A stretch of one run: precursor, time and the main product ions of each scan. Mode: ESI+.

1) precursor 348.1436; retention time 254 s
165.0545 100
149.0596 98
105.0337 11
121.0284 10
150.0628 3
182.0523 2
181.0492 2

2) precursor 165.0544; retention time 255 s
165.0545 100
121.0285 49
141.9781 23
119.0858 2
147.1167 2
111.0441 2
118.9630 2
123.0807 2

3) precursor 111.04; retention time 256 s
111.0807 100
111.0443 29
111.0922 14

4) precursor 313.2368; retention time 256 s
125.0961 100
189.1120 37
107.0858 32
105.0338 32
277.2158 22
109.1014 21
121.1011 21
135.1166 15
113.0963 14
147.1166 13
133.1012 11
153.0906 11
171.1012 11
137.0959 11

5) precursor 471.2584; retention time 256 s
227.1274 100
163.1115 33
245.1380 30
189.1119 25
125.0961 22
135.1168 16
181.1221 8
171.1019 8
107.0859 8
145.1012 6
209.1169 6
121.1013 5
283.1531 5
109.1014 5

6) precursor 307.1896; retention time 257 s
205.1221 100
289.1793 71
163.0751 59
191.1064 54
307.1874 34
261.1841 29
107.0858 22
135.0802 17
243.1738 17
109.1014 17
125.0961 15
123.0804 15
171.1017 15
271.1691 14

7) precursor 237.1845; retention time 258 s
151.1115 100
127.1117 63
133.1011 40
107.0858 38
109.1014 29
109.0650 29
145.1013 28
121.1012 24
123.1167 19
155.1063 19
237.1840 18
179.1062 18
135.1167 16
125.0964 15

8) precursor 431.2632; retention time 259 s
227.1273 100
125.0962 62
189.1121 62
123.1168 43
187.1325 35
245.1381 32
133.1012 22
413.2492 21
243.1591 21
171.1017 17
107.0859 12
109.1013 11
135.0801 8
111.0807 7

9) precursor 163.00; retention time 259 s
139.9820 100
105.0338 33
116.9663 27

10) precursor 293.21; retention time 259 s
275.2000 100
293.2104 83
107.0858 41
151.1116 41
149.0960 37
125.0962 28
109.1013 25
133.1010 25
257.1888 25
119.0857 23
163.1115 23
137.0960 22
105.0701 21
145.1015 21

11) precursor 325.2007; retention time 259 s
289.1794 100
191.1064 87
209.1167 87
123.0804 58
165.0906 47
261.1840 47
151.0753 46
137.0962 36
307.1912 35
107.0857 35
163.1115 29
125.0963 29
153.0906 28
325.1980 28

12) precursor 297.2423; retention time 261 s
109.1015 100
279.2312 79
135.1168 70
121.1012 66
279.1953 65
107.0858 60
261.1847 56
123.1169 56
137.1323 41
133.1012 38
163.1117 35
261.2206 34
149.1323 33
147.1166 33

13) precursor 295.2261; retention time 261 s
277.2155 100
107.0858 70
125.0962 60
121.1012 58
137.0960 51
135.1168 50
109.1014 46
295.2260 44
151.1116 41
119.0856 40
133.1011 35
149.1324 32
123.0804 32
147.1168 30

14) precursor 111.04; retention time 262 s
108.1023 100

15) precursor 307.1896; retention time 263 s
289.1793 100
307.1880 69
159.0802 52
135.0803 35
271.1687 35
125.0960 32
107.0858 26
163.0754 22
233.1532 22
109.1014 18
243.1738 17
153.0907 16
107.0494 15
215.1433 15

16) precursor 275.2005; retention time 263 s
275.2002 100
147.1166 26
105.0702 24
133.1012 24
149.0962 23
119.0857 21
107.0857 20
107.0494 16
145.1008 15
257.1890 15
131.0854 14
109.1015 14
159.1165 11
163.1114 10

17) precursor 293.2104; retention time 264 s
275.2000 100
149.0959 97
107.0857 61
107.0495 52
133.1011 47
147.1167 43
151.1116 40
125.0961 39
163.1115 39
119.0856 39
293.2103 38
137.0959 35
105.0702 34
109.1014 31

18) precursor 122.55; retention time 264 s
116.9663 100
117.9662 35
100.0250 27
105.0339 17
115.9884 15

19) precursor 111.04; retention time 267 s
111.0807 100
111.0443 42
111.0920 18

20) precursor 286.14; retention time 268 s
201.0544 100
286.1433 49
135.0440 17
112.0760 6
149.0597 5
150.0633 5
173.0603 3
115.0543 3
171.0440 3
164.0786 3
143.0489 2

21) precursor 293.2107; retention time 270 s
151.1116 100
163.1115 89
275.2001 89
293.2101 84
177.1271 62
133.1011 50
161.0959 46
247.2051 45
107.0858 44
229.1948 43
107.0494 39
159.1167 39
149.0959 38
119.0856 35

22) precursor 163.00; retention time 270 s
139.9820 100
105.0338 46
116.9663 28

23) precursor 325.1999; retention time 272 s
151.0752 100
179.1065 81
109.1014 45
193.1223 42
289.1790 40
137.0958 36
155.1063 25
149.0957 25
325.1975 24
261.1841 23
165.0908 23
123.0803 23
119.0856 22
173.1176 20

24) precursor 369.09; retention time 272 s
217.0469 100
149.0596 38
105.0338 15
109.1014 7
229.1430 5
277.2159 5
125.0962 4
107.0856 3
173.1173 2
151.1114 2
133.1016 2

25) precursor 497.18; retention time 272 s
497.1774 100
233.0780 26
381.0939 19
157.0834 1
305.0986 1
125.0963 1
375.1411 1
277.0677 1

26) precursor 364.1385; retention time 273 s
149.0596 100
105.0338 56
181.0493 37

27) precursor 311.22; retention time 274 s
293.2107 100
275.2001 73
109.1014 46
107.0858 42
125.0962 34
121.1012 34
133.1010 29
151.1116 29
155.1063 28
247.2049 27
135.1168 26
223.2050 25
147.1165 25
265.2162 23

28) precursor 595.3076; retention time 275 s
595.3050 100
209.0781 30
407.2016 24
409.2188 23
435.1960 11
351.1770 5
351.2123 4
183.0996 4
227.1276 4
125.0961 3
189.1119 2
211.0931 2
249.1090 2
379.2101 2

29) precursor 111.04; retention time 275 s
111.0807 100
111.0443 37

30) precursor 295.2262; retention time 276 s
277.2156 100
133.1012 52
151.1116 49
109.1014 47
119.0856 46
121.1013 45
107.0857 43
135.1167 40
259.2053 37
221.1167 36
137.0960 35
125.0960 34
147.1166 31
149.1323 30

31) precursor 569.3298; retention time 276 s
569.3261 100
409.2183 45
381.2241 34
125.0961 10
183.0990 9
211.0939 9
227.1273 7
387.2383 4
189.1115 4
359.2402 4
249.1086 3
107.0856 2
143.1062 2
217.1425 2

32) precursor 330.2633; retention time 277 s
109.1014 100
277.2159 80
173.1172 58
155.1064 57
119.0857 48
107.0858 46
121.1013 45
123.1168 43
125.0961 36
147.1166 30
137.0959 28
135.1168 28
133.1012 27
161.1323 26

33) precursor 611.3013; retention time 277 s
611.3010 100
423.1975 50
437.2139 29
211.0938 27
197.0782 12
227.1274 12
213.1118 5
125.0961 4
189.1120 4
249.1101 2
401.2158 2
175.0962 1
367.2093 1
171.1020 1

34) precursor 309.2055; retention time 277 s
309.2051 100
291.1948 67
193.1221 34
123.0804 20
107.0858 13
245.1896 13
179.1065 12
151.0752 11
263.2002 11
273.1841 10
133.1010 10
151.1115 9
109.0286 9
137.0958 9

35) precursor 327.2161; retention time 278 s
139.1116 100
147.1166 90
207.1378 89
275.1999 65
153.1272 63
125.0961 61
107.0858 58
119.0856 49
149.0961 43
133.1011 42
109.1015 39
105.0700 37
121.1014 36
161.1321 34

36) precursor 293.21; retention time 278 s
293.2122 100
275.2006 100
149.0960 97
151.1116 92
107.0858 68
119.0856 51
107.0494 47
133.1012 47
147.1167 43
121.1012 40
105.0702 38
109.1013 34
163.1115 33
125.0961 32

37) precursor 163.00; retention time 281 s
139.9820 100
105.0338 59
116.9663 28
107.0859 3
121.1013 2
145.0649 2

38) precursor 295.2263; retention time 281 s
277.2156 100
295.2261 50
151.1116 38
107.0859 29
121.1012 29
109.1014 28
133.1011 25
259.2054 25
135.1167 25
119.0856 24
147.1166 21
161.1322 20
125.0962 19
165.1273 19

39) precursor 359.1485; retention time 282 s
179.0700 100
163.0751 85
121.0285 78
105.0337 59

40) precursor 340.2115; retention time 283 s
287.1637 100
221.1168 71
259.1689 50
305.1737 22
277.1786 17
153.0909 14
219.1378 14
195.1015 11
179.0699 9
269.1525 8
207.1019 7
323.1840 6
171.1014 5
107.0858 5

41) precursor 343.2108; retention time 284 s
109.1015 100
155.1064 61
125.0962 60
137.0959 59
189.1119 44
163.1116 22
107.0859 20
227.1277 20
135.1167 19
121.1014 18
119.0856 17
133.1012 16
171.1011 16
151.1113 11

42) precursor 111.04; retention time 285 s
107.6788 100

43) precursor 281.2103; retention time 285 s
263.2001 100
281.2105 89
151.1115 65
137.0959 23
109.1014 21
165.1272 15
107.0857 13
147.1167 12
125.0960 11
119.0855 11
133.1011 9
121.1014 9
149.0961 9
217.1585 9

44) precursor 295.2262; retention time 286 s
277.2157 100
295.2260 78
179.1428 65
107.0858 49
109.1015 43
133.1010 42
121.1013 40
147.1168 38
125.0960 36
135.1168 33
105.0699 28
165.1274 28
149.1324 27
119.0857 27

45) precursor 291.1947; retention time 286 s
291.1948 100
207.1378 75
137.0960 47
245.1897 45
273.1842 44
163.1115 35
109.1015 27
119.0856 23
179.1064 22
145.1012 22
189.1269 21
165.0910 20
107.0858 18
147.0803 17

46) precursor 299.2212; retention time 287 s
281.2107 100
263.2002 76
151.1116 26
109.1014 9
137.0959 9
105.0337 6
165.1272 6
155.1065 6
147.1165 6
119.0858 5
107.0859 5
121.1012 5
125.0962 4
163.0749 4

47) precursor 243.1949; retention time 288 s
109.1014 100
189.1638 70
123.1168 60
197.0115 53
133.1010 33
119.0857 31
127.1116 28
107.0857 23
179.1792 23
207.1739 21
197.1894 21
123.0806 20
151.1113 20
169.0505 19

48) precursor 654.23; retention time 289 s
338.1074 100
339.1099 87
337.1039 56
340.1124 51

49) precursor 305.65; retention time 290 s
238.9996 100
212.9843 86
283.0258 64
150.9839 60
105.0338 60
220.9891 49
265.0152 42
182.9740 28
194.9743 23
176.9995 14
105.0700 7
200.9839 7
259.1698 7
195.0102 7

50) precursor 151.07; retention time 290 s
107.0393 100
105.0338 72
106.0371 59

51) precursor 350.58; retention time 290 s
105.0338 100
149.0596 33
211.9764 28
229.9869 21
252.0076 13
282.0179 8
316.0021 7
106.0371 4

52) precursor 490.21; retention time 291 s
149.0596 100
105.0338 82
475.1055 78
334.0956 69
371.0797 28
267.0536 13
197.0119 10
476.1086 8
345.0637 5
273.0769 5
150.0632 4
389.0902 4
285.0635 4
215.0228 4

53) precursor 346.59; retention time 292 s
105.0338 100
149.0595 65
247.0078 25
291.0339 15
273.0236 14
220.9921 10
106.0370 8
150.0629 7
248.0100 5
163.0752 5
292.0359 4
274.0255 3
261.0235 3
221.9936 2

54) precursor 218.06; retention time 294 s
105.0338 100
197.0119 52
215.0224 18
179.0013 12
106.0371 2
160.9903 2

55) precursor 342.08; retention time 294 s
105.0338 100
149.0595 76
283.0258 26
238.9997 17
265.0152 13
150.9835 7
212.9841 7
220.9889 7
106.0372 6
163.0751 6
164.0789 4
182.9735 3
150.0634 3

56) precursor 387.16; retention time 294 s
341.1299 100
172.9425 74
190.9530 49
154.9319 30
323.1192 24
136.9212 12
359.1401 11
305.1069 4
261.1731 2

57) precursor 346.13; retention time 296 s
149.0596 100
172.9425 33
105.0337 20
190.9530 19
154.9319 13
341.1299 13
136.9214 5
163.0752 4
323.1194 4
207.0650 4
163.0387 3

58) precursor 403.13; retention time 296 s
113.9638 100
259.1349 52
211.9307 38
131.9741 31
277.1457 13
257.1187 7
241.1236 5
229.9411 5
193.9200 5
300.1606 2

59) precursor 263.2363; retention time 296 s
245.2259 100
263.2364 89
109.1014 55
133.1011 36
147.1166 29
121.1012 29
123.1169 28
161.1323 28
175.1479 25
135.1167 22
149.1324 22
119.0855 21
163.1479 19
107.0858 18

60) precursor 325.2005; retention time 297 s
133.1011 100
109.1014 92
125.0962 79
151.1116 61
107.0857 34
121.1014 16
105.0700 15
123.1165 15
105.0339 10
155.1067 10
289.2155 9
163.1116 9
169.1215 9
223.2051 8

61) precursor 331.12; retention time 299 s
149.0596 100
165.0544 92
121.0285 43
105.0337 30

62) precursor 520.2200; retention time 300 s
149.0595 100
105.0337 12
193.0857 12
337.1274 3

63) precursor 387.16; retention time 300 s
341.1299 100
172.9426 73
190.9531 52
154.9319 29
323.1192 22
359.1407 13
136.9212 10
305.1071 3
208.9634 2

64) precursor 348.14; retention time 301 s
149.0596 100
165.0544 90
121.0285 25
105.0337 18

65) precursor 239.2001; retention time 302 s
109.1014 100
203.1792 94
123.1169 61
221.1896 47
121.1013 40
133.1011 39
147.1167 38
119.0857 27
137.1324 26
137.0959 25
193.1947 25
107.0857 24
211.2052 24
111.1171 23

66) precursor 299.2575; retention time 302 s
141.1272 100
109.1014 99
123.1168 90
155.1428 81
245.2258 58
133.1009 50
111.1170 47
137.1323 42
107.0857 41
147.1166 38
121.1011 36
119.0856 33
161.1323 33
253.2520 27

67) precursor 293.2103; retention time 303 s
293.2104 100
247.2052 37
163.1115 33
149.0960 33
179.1428 32
275.2001 28
223.1324 22
151.1115 18
107.0858 12
145.1010 12
127.1117 12
131.0855 12
121.1013 12
149.0596 11

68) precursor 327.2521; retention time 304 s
193.1221 100
109.1014 64
327.2509 63
291.2314 55
125.0962 47
107.0857 45
291.1956 34
121.1011 34
111.1171 31
147.1164 27
123.1166 27
263.2361 25
133.1012 24
135.1167 24

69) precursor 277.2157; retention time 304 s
135.1168 100
121.1012 67
107.0858 56
277.2156 51
165.0545 43
149.1323 38
133.1011 27
147.0439 26
109.1013 23
147.1167 15
119.0856 14
105.0701 13
161.1324 11
259.2055 11

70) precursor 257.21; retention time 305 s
203.1791 100
109.1014 99
107.0858 82
123.1168 81
133.1009 62
147.1164 56
211.2050 54
137.1324 46
193.1952 45
257.2117 44
119.0855 40
121.1010 38
221.1894 34
111.1170 34

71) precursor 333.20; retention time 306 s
149.0596 100
150.0629 93
333.2030 38
105.0337 13
106.0372 7
315.1926 4
109.1016 3

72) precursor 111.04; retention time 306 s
111.0806 100
111.0441 43
111.0918 26

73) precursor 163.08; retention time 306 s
139.9819 100
105.0338 72
119.0492 60
116.9663 30
145.0646 2

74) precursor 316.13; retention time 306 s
149.0596 100
150.0629 96
105.0337 23
106.0371 13
142.1306 9
141.1271 9
280.2352 5
121.1010 4
188.1145 4
122.1045 4
109.1012 3
262.2243 3
123.1169 3
124.1204 2

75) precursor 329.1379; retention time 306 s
163.0752 100
149.0596 74
119.0492 32
105.0338 15

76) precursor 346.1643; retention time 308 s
163.0751 100
149.0596 70
119.0492 23
105.0337 7

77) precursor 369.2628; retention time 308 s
179.1428 100
135.1168 38
121.1013 31
277.2157 28
107.0858 23
161.1322 20
151.1116 18
133.1011 15
149.1323 15
119.0856 12
147.1167 12
109.1014 11
105.0702 11
259.2054 7

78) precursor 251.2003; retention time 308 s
141.0908 100
109.1014 54
137.0961 41
151.1117 36
251.1999 35
135.1167 25
121.1013 24
123.1168 18
107.0859 16
133.1011 14
195.1147 14
233.1910 13
131.0858 12
127.1118 11

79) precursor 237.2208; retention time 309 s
237.2210 100
219.2104 96
135.1168 69
121.1013 56
149.1323 54
109.1014 42
123.1169 37
107.0857 33
163.1479 31
109.0650 29
137.1322 19
111.1173 14
177.1638 10
125.0961 10

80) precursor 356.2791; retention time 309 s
296.2578 100
142.1589 63
356.2789 52
128.1433 48
293.2105 41
261.2209 19
278.2471 19
109.1013 18
135.1170 17
184.1691 17
172.1332 16
154.1223 14
121.1012 14
279.2318 14

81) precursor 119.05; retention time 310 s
119.0493 100
109.0650 39
107.0494 6
106.0416 2

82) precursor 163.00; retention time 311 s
105.0338 100
139.9820 31
119.0492 20
116.9664 4

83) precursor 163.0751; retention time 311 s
105.0338 100
163.0751 48
139.9820 18
119.0493 6
116.9664 3

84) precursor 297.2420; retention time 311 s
121.1012 100
109.1014 91
135.1167 82
261.2209 77
107.0858 69
279.2314 67
149.1323 59
123.1169 56
137.1324 49
141.1271 41
125.0960 38
243.2102 36
233.2262 33
149.0959 32

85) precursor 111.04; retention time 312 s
111.0807 100
111.0443 42
111.0918 28

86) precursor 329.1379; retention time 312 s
163.0752 100
149.0597 87
119.0493 33
105.0337 28
294.2144 7
109.1014 6
121.1012 6
133.1013 5
109.0651 5
107.0861 3
276.2035 3
111.0808 3
123.1171 3
135.1167 2

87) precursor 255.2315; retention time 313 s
135.1168 100
121.1013 79
149.1323 70
219.2104 61
163.1479 50
107.0858 50
109.1016 44
139.1116 37
125.0961 30
111.0804 28
153.1273 27
123.1169 26
111.1171 23
237.2213 21

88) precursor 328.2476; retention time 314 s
125.0961 100
293.2105 44
275.2002 30
247.2056 20
151.1114 18
109.1013 17
177.1274 15
133.1011 13
163.1120 11
137.0961 10
149.0958 10
107.0857 9
257.1903 9
135.0804 9

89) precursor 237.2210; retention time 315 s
237.2208 100
219.2104 88
135.1167 72
121.1013 69
149.1323 51
109.1014 47
123.1169 38
107.0857 35
113.0599 29
163.1477 29
125.0597 26
137.1324 23
177.1633 19
111.0804 14

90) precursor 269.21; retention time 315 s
121.1013 100
135.1167 78
205.1949 76
139.1118 58
269.2090 57
107.0859 54
109.1014 52
123.1170 42
233.1888 29
149.1323 28
223.2051 26
215.1793 24
127.1122 20
251.1999 16

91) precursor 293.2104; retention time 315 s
179.1429 100
293.2103 100
149.0961 96
275.2001 67
163.1118 43
125.0962 40
151.1117 39
107.0858 39
247.2055 38
109.1015 33
133.1010 25
119.0856 25
121.1013 25
105.0700 25

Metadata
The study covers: Homo sapiens, Felis catus
Instrument: qExactive
Study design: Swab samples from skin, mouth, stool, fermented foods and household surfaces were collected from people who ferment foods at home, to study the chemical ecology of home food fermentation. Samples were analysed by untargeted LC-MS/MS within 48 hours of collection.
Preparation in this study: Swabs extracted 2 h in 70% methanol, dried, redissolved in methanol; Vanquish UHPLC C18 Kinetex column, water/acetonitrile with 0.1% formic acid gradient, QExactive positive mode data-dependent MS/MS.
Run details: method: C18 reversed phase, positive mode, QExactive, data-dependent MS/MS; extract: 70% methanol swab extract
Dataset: Fermentation Festival Samples GNPS
Keywords: Fermentation
